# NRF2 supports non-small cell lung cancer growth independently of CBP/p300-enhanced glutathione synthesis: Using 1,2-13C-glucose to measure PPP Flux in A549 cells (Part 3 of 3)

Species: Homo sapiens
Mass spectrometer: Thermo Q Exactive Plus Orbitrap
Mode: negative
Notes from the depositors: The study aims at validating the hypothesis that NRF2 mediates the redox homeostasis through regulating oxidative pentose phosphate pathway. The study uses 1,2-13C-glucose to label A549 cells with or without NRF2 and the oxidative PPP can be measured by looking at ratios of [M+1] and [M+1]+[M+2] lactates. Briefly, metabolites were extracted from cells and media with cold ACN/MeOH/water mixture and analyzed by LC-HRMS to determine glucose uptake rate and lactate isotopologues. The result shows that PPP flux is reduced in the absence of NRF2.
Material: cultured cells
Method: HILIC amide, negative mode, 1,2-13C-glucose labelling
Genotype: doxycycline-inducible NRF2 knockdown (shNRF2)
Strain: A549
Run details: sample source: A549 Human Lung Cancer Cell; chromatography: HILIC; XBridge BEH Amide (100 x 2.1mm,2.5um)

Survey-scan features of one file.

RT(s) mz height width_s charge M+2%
291 141.070 3.8e5 5 - -
291 471.066 4.4e6 2 1 -
291 473.072 3.6e6 2 1 12
291 333.059 2.4e6 2 1 27
291 254.900 9.2e5 3 - -
291 210.991 4.7e5 4 - -
291 231.014 3.5e5 3 - -
292 184.985 4.0e6 3 1 -
292 186.992 2.8e6 3 - -
292 266.900 1.6e6 2 - -
292 324.964 9.7e5 2 - -
292 268.907 9.6e5 2 - -
292 322.958 7.0e5 1 - -
292 326.971 5.6e5 1 - -
292 354.975 4.3e5 1 - -
292 284.911 3.9e5 2 - -
292 130.086 2.4e6 6 - -
292 336.965 1.2e6 2 - -
292 334.958 8.6e5 2 - -
292 338.971 5.2e5 1 - -
292 148.964 3.9e5 2 - -
292 252.942 4.5e6 2 - -
292 254.949 4.0e6 3 - -
292 282.953 2.7e6 2 - -
292 60.992 2.3e6 2 - -
292 284.960 2.0e6 2 - -
292 261.020 1.6e6 3 - -
292 212.971 9.5e5 3 - -
292 225.004 9.5e5 3 - -
292 289.068 9.0e5 2 1 -
292 589.037 5.7e5 3 - -
292 271.057 4.3e5 2 - -
292 271.046 3.7e5 2 - -
292 178.921 3.5e5 3 - -
293 387.036 9.6e5 3 - -
293 569.061 3.7e6 3 - -
293 79.956 6.1e5 2 - -
293 590.040 4.2e5 3 - -
293 95.980 4.1e5 4 - -
293 570.065 2.9e6 3 - -
293 571.068 1.9e6 3 1 -
293 97.958 1.8e6 2 - -
293 176.916 1.5e6 2 - -
293 216.909 1.4e6 2 - -
293 195.926 1.1e6 2 - -
293 566.052 9.9e5 3 - -
293 565.048 8.4e5 3 - -
293 178.963 7.5e5 2 - -
293 91.030 7.3e5 2 - -
293 63.007 4.2e5 2 - -
293 98.963 1.7e6 2 - -
293 445.053 1.0e6 2 1 -
293 216.918 9.6e5 3 - -
293 307.996 7.7e5 2 - -
293 174.937 6.3e5 2 - -
293 133.017 5.2e5 8 - -
294 232.010 2.8e6 2 - -
294 259.022 2.7e6 3 1 -
294 421.065 9.5e5 2 - -
294 308.006 7.9e5 2 - -
294 196.885 6.2e5 3 - -
294 329.978 4.5e5 2 - -
294 61.017 4.9e6 2 - -
294 358.997 4.8e6 2 1 4
294 192.017 2.2e6 2 1 -
294 356.990 1.7e6 2 1 -
294 120.980 7.0e5 2 - -
294 90.046 4.8e5 12 - -
294 343.032 4.4e5 2 - -
294 60.992 3.7e6 3 1 -
294 329.988 6.9e5 2 - -
294 360.024 6.7e5 2 - -
294 163.051 3.4e5 6 - -
295 262.033 3.7e5 3 - -
295 96.965 3.5e5 4 - -
295 112.050 2.0e6 2 - -
295 91.030 8.7e5 3 - -
295 262.057 3.3e5 2 - -
295 101.023 8.1e5 12 - -
295 209.009 2.1e6 2 1 -
295 116.071 1.3e6 13 - -
295 203.067 7.2e5 2 - -
295 297.004 3.9e5 2 - -
295 231.014 3.5e5 2 - -
296 236.023 1.2e6 2 1 -
296 212.979 9.6e5 18 - -
296 165.019 8.0e5 3 - -
296 266.020 4.1e5 3 - -
296 237.007 4.0e5 2 - -
296 204.014 3.8e5 2 - -
296 184.037 3.7e5 2 - -
296 250.046 3.7e5 3 - -
296 60.992 3.6e6 1 - -
296 354.062 3.8e6 2 1 12
296 103.030 3.7e5 7 - -
296 130.086 2.5e6 8 - -
296 186.964 1.4e6 12 - -
296 337.083 1.1e6 3 1 10
296 155.009 7.3e5 2 - -
296 114.935 6.6e5 9 - -
296 211.037 5.7e5 4 - -
296 243.895 4.6e5 4 - -
296 198.999 4.3e5 2 - -
296 160.911 4.2e5 19 - -
297 127.000 5.0e6 13 - -
297 89.990 7.7e5 13 1 -
297 173.008 7.1e5 3 - -
297 236.030 6.8e5 3 - -
297 252.004 6.6e5 3 - -
297 118.997 5.6e5 2 - -
297 220.939 5.5e5 5 - -
297 228.921 4.7e5 9 - -
297 273.986 3.6e5 3 - -
297 116.933 3.6e5 17 - -
297 60.992 4.2e6 4 - -
297 209.030 8.4e5 4 1 -
297 117.009 5.2e5 3 - -
297 141.022 4.0e5 10 - -
297 90.991 3.4e5 16 - -
297 115.003 3.3e6 5 - -
297 147.029 9.4e5 3 1 -
297 123.901 7.2e5 11 - -
297 114.935 6.8e5 2 - -
297 100.932 4.8e5 4 - -
297 208.946 3.9e5 4 - -
297 141.070 3.4e5 6 - -
297 141.010 3.3e5 8 - -
298 190.035 6.3e5 2 1 -
298 334.126 4.6e5 3 - -
298 314.906 3.4e5 5 - -
298 189.051 3.5e6 2 1 8
298 146.045 2.2e6 2 1 -
298 158.911 4.4e5 20 - -
298 110.969 4.3e5 4 - -
298 262.057 7.0e5 3 1 14
298 200.965 5.5e5 4 - -
298 117.009 5.0e5 5 - -
298 128.034 4.2e5 3 - -
298 304.079 1.8e6 2 1 7
298 286.068 5.0e5 2 - -
298 244.046 3.4e5 3 - -
299 61.017 5.1e6 2 - -
299 116.071 1.2e6 31 - -
299 275.089 9.7e5 2 1 -
299 112.050 2.5e6 4 - -
299 91.030 8.1e5 3 - -
299 305.045 7.5e5 10 - -
299 222.015 6.6e5 3 - -
299 211.005 4.6e5 2 - -
299 204.014 9.1e5 2 - -
299 237.988 7.2e5 2 - -
299 101.023 7.0e5 36 - -
299 175.024 5.2e5 5 - -
300 338.067 2.9e6 2 1 16
300 132.029 1.4e6 3 - -
300 149.008 5.6e5 10 - -
300 60.992 3.4e6 5 - -
300 96.959 1.5e6 1 - -
300 406.062 4.4e5 2 - -
300 363.020 4.3e6 3 - -
300 264.039 4.3e6 3 - -
300 355.038 1.7e6 3 - -
300 347.046 1.4e6 3 - -
300 224.971 9.8e5 3 1 -
300 186.992 9.4e5 5 - -
300 210.991 9.0e5 2 1 -
300 203.014 8.9e5 3 - -
300 385.002 8.8e5 3 - -
300 530.090 8.3e5 2 - -
300 261.030 7.8e5 3 - -
300 287.025 7.6e5 3 - -
300 553.075 6.9e5 2 - -
300 162.968 5.2e5 2 - -
300 239.982 5.0e5 2 - -
300 451.036 4.5e5 2 - -
300 533.097 3.4e5 1 - -
301 198.955 2.4e6 2 1 -
301 364.968 2.1e6 3 1 -
301 196.894 1.8e6 4 - -
301 154.965 1.6e6 2 - -
301 152.985 4.4e5 2 - -
301 453.043 3.5e5 2 - -
302 261.073 1.3e6 2 1 12
302 88.039 4.7e6 1 - -
302 91.030 7.3e5 3 - -
302 114.935 6.0e5 1 - -
302 233.030 3.8e5 2 - -
302 111.008 9.7e5 8 - -
302 105.037 4.1e5 5 - -
302 194.905 3.7e5 2 - -
303 229.046 2.5e6 2 1 14
303 91.030 8.1e5 4 1 -
303 113.034 6.5e5 3 - -
303 132.963 3.6e5 6 - -
303 243.895 1.2e6 2 - -
303 110.969 7.7e5 2 - -
303 171.910 3.7e5 2 - -
303 99.925 3.7e5 1 - -
303 173.925 3.4e5 1 - -
304 200.965 1.0e6 2 - -
304 155.915 7.8e5 2 - -
304 137.027 3.7e5 5 - -
304 115.003 5.2e6 3 1 15
304 88.039 4.8e6 4 - -
304 130.086 2.2e6 4 - -
304 133.018 5.3e5 2 - -
304 133.018 5.3e5 4 - -
304 324.084 3.9e5 1 - -
304 127.000 3.1e6 5 - -
304 196.976 3.1e6 3 - -
304 133.063 4.8e5 2 - -
304 189.003 3.5e5 3 - -
304 289.116 6.7e5 2 - -
304 112.030 4.9e5 1 - -
305 112.011 4.2e5 20 - -
305 113.014 4.1e5 11 - -
305 128.034 2.1e6 3 1 -
305 608.213 1.3e6 3 1 -
305 159.527 1.1e6 2 2 -
305 252.064 4.1e5 3 - -
305 251.060 1.6e6 2 2 -
306 306.065 4.5e6 3 1 15
306 122.984 2.9e6 4 - -
306 342.044 2.5e6 3 - -
306 216.051 2.4e6 3 1 11
306 111.008 2.0e6 4 - -
306 284.041 1.7e6 3 1 21
306 172.061 9.2e5 3 - -
306 525.110 8.9e5 3 1 28
306 686.195 7.9e5 3 1 31
306 434.127 7.3e5 2 - -
306 80.016 6.0e5 3 - -
306 525.660 5.9e5 3 2 -
306 146.045 5.6e5 3 - -
306 244.065 5.4e5 3 - -
306 344.051 5.1e5 3 - -
306 435.557 5.0e5 4 - -
306 281.039 4.4e5 3 - -
306 507.143 3.9e5 3 - -
306 75.513 3.5e5 2 - -
306 243.077 3.3e5 5 - -
306 196.061 1.7e6 3 1 16
306 225.064 1.2e6 4 - -
306 426.023 9.9e5 7 - -
306 173.008 5.6e5 4 - -
306 436.560 4.2e5 3 - -
306 411.131 5.8e5 3 - -
306 272.054 3.5e5 5 - -
306 280.036 4.9e6 6 - -
306 425.146 3.6e6 4 1 -
306 243.061 9.8e5 3 - -
306 427.026 8.4e5 7 - -
306 229.067 7.7e5 5 1 -
306 259.022 7.2e5 3 - -
306 262.025 6.2e5 4 - -
306 345.027 5.5e5 3 2 -
306 343.048 5.1e5 3 - -
306 169.039 3.7e5 3 - -
307 510.002 6.4e5 9 - -
307 428.029 5.9e5 5 - -
307 436.059 4.0e5 4 - -
307 505.989 2.5e6 9 - -
307 344.024 7.7e5 3 - -
307 344.526 6.2e5 5 - -
307 463.102 4.0e5 5 - -
307 381.547 6.3e5 2 2 -
307 429.032 4.4e5 7 - -
307 383.051 3.8e5 1 2 -
307 382.550 3.8e5 2 - -
307 60.992 3.2e6 5 - -
308 581.034 1.4e6 2 1 -
308 402.995 1.1e6 2 1 25
308 290.014 7.9e5 2 - -
308 177.031 5.4e5 2 - -
308 290.515 5.0e5 2 - -
308 291.017 3.6e5 2 - -
308 88.039 4.6e6 3 - -
308 506.992 2.2e6 9 1 -
308 117.009 6.9e5 3 - -
308 115.030 6.9e5 2 - -
308 584.044 4.6e5 2 - -
308 165.040 3.4e5 6 - -
308 508.999 1.0e6 8 - -
308 132.964 3.8e5 5 - -
309 174.988 4.8e6 2 1 -
309 123.901 6.8e5 2 - -
309 243.895 8.3e5 5 - -
309 87.008 4.6e5 6 - -
309 130.086 2.4e6 5 - -
309 155.915 5.6e5 5 - -
309 422.088 4.2e5 2 - -
309 125.899 3.7e5 2 - -
310 221.060 2.6e6 3 1 4
310 123.901 9.6e5 3 - -
310 239.016 8.1e5 4 - -
310 117.009 5.6e5 2 - -
310 116.933 4.1e5 4 - -
310 125.899 3.6e5 2 - -
311 127.000 3.3e6 6 - -
311 114.935 9.3e5 4 - -
311 110.024 1.0e6 4 - -
312 115.003 2.7e6 4 - -
312 61.987 1.4e6 5 - -
312 91.030 8.2e5 6 - -
312 171.910 4.3e5 5 - -
312 405.002 4.1e5 5 - -
312 186.964 5.4e5 12 - -
312 154.974 3.6e5 5 - -
312 156.981 3.4e5 12 - -
312 482.962 2.6e6 6 - -
312 60.992 2.4e6 5 - -
312 483.965 1.5e6 5 - -
312 174.946 1.5e6 16 - -
312 402.995 1.2e6 5 - -
312 484.968 9.0e5 6 - -
312 403.999 7.6e5 6 - -
312 485.972 7.6e5 5 - -
312 114.935 5.9e5 2 - -
312 186.992 4.2e5 13 - -
312 406.005 3.6e5 5 - -
312 425.081 9.1e5 3 1 13
312 486.975 5.3e5 6 - -
313 633.127 5.0e5 3 - -
314 306.073 4.6e6 2 2 -
314 613.153 1.7e6 2 1 21
314 316.060 7.3e5 3 1 -
314 196.994 4.9e5 2 - -
314 110.024 1.0e6 4 - -
315 78.958 5.1e6 4 - -
315 119.016 8.6e5 2 - -
315 91.030 8.2e5 3 - -
315 117.009 5.4e5 4 - -
315 158.938 4.2e5 54 - -
316 88.039 4.2e6 5 - -
316 130.086 2.1e6 11 - -
316 449.105 1.5e6 3 1 -
316 340.996 9.6e5 7 1 29
316 451.112 6.2e5 3 1 28
317 61.987 1.8e6 5 - -
317 91.030 7.8e5 2 - -
317 127.000 3.2e6 8 - -
317 288.950 4.7e5 11 - -
318 196.894 6.5e5 6 - -
318 171.910 6.5e5 7 - -
319 228.921 4.5e5 6 - -
319 60.992 2.5e6 5 1 -
319 82.953 1.4e6 8 - -
319 194.946 7.4e5 13 - -
319 252.999 6.0e5 3 1 -
319 243.895 5.3e5 6 - -
319 481.978 1.1e6 7 - -
319 91.030 8.9e5 3 - -
319 176.935 5.4e5 14 - -
320 61.987 1.9e6 2 - -
321 159.113 1.2e6 3 1 -
321 117.009 7.2e5 2 - -
322 89.023 2.3e6 2 - -
322 119.016 1.1e6 3 - -
322 71.013 6.7e5 4 - -
323 255.107 2.0e6 4 1 -
323 116.927 1.4e6 8 - -
323 156.077 9.0e5 4 1 -
323 271.081 8.8e5 4 - -
323 91.030 8.4e5 2 - -
323 73.028 6.6e5 149 - -
323 165.040 6.5e5 5 - -
323 193.035 4.8e5 6 - -
323 135.029 2.6e6 5 1 4
323 136.023 2.5e6 41 - -
323 132.029 1.5e6 2 - -
323 154.061 1.4e6 3 1 -
323 197.057 1.3e6 5 1 -
323 347.216 7.9e5 3 1 -
323 174.101 7.6e5 4 1 -
323 369.198 7.0e5 3 1 -
323 166.043 5.8e5 4 - -
323 117.018 4.7e5 6 - -
324 195.050 9.7e5 5 - -
324 293.063 5.3e5 6 - -
324 132.029 1.5e6 2 - -
324 91.030 8.2e5 1 - -
324 112.984 5.0e5 257 - -
324 137.027 4.8e5 25 - -
324 60.018 4.6e5 2 - -
324 132.963 5.8e5 6 - -
325 117.009 9.6e5 3 - -
325 133.008 5.3e5 4 - -
325 306.077 6.7e5 6 - -
325 171.065 3.8e5 3 - -
325 89.023 2.4e6 5 - -
325 130.086 1.9e6 1 - -
325 112.050 1.7e6 16 - -
325 227.101 3.6e5 4 - -
327 133.008 4.6e5 5 - -
327 134.046 2.6e6 369 - -
327 117.009 8.9e5 4 - -
327 121.028 5.3e5 21 - -
328 78.958 2.9e6 5 - -
328 130.086 2.0e6 4 - -
328 127.000 2.8e6 7 - -
